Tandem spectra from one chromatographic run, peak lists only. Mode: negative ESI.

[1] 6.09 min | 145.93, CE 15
[
109.40=0.82
76.10=0.86
74.39=0.58
66.16=0.80
61.04=0.81
52.81=1.00
]

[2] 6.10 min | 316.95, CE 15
[
299.84=0.35
244.88=0.37
228.89=0.37
228.88=1.00
223.80=0.80
222.08=0.91
216.69=0.54
210.88=0.46
147.03=0.59
122.27=0.72
116.93=0.52
115.92=0.41
102.04=0.33
53.66=0.35
]

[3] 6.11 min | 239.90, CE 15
[
223.86=0.24
170.92=0.28
162.89=0.40
151.37=0.34
150.92=0.74
150.91=0.68
149.90=0.40
148.90=1.00
146.96=0.43
132.90=0.76
131.63=0.24
123.96=0.49
105.95=0.22
99.16=0.48
]

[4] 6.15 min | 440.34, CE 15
[
440.50=0.20
437.77=0.18
437.03=0.22
422.26=0.17
402.52=0.23
226.12=1.00
188.45=0.37
179.24=0.27
107.58=0.27
94.97=0.24
70.59=0.21
60.54=0.18
54.57=0.29
51.25=0.31
]

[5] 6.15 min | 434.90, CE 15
[
342.78=0.38
258.78=0.85
243.21=0.38
223.98=0.41
205.00=0.72
190.78=1.00
186.93=0.45
184.86=0.38
154.51=0.41
141.69=0.75
111.35=0.41
92.27=0.54
78.97=0.45
72.32=0.45
]

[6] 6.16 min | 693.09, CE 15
[
672.25=0.38
572.27=0.34
538.63=0.38
533.62=0.36
449.45=0.71
435.11=0.38
416.96=1.00
326.19=0.79
289.63=0.48
271.87=0.84
249.32=0.81
219.39=0.36
201.02=0.57
101.33=0.43
]

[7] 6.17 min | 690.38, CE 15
[
690.36=0.69
622.17=0.48
607.67=0.46
487.00=0.44
351.80=0.48
340.20=0.42
339.20=0.46
325.18=0.56
313.16=1.00
262.86=0.77
112.07=0.48
109.62=0.62
82.36=0.58
65.35=0.44
]

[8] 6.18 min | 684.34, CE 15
[
672.02=0.50
525.76=0.57
485.58=1.00
453.18=0.55
370.29=0.55
369.80=0.38
361.54=0.30
339.20=0.71
325.18=0.54
187.01=0.73
153.05=0.57
86.50=0.41
65.73=0.43
56.20=0.91
]

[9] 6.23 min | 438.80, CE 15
[
341.49=0.71
307.62=0.34
297.46=0.85
239.76=0.61
115.61=0.71
78.68=0.44
77.07=0.42
73.73=0.44
72.85=0.65
67.53=1.00
61.98=0.58
56.66=0.45
56.44=0.59
50.57=0.51
]

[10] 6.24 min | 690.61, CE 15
[
606.18=0.90
569.12=0.98
568.58=1.00
471.76=0.61
327.19=0.78
312.17=0.65
232.27=0.69
222.18=0.82
209.95=0.55
172.86=0.75
168.14=0.84
143.45=0.61
83.80=0.92
73.35=0.55
]

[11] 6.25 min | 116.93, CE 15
[
117.12=0.22
116.93=0.62
101.93=0.28
101.92=0.20
100.93=0.39
99.93=0.30
99.93=1.00
98.73=0.23
96.49=0.18
90.04=0.18
84.07=0.19
79.58=0.67
77.34=0.25
74.83=0.30
]

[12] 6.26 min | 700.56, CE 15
[
653.23=0.89
636.92=0.58
600.31=0.71
499.14=1.00
491.09=0.96
478.85=0.56
418.77=0.71
325.18=0.60
249.75=0.58
170.94=0.64
146.94=0.87
88.11=0.73
67.09=0.62
65.58=0.96
]

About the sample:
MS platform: Waters SYNAPT G2-S
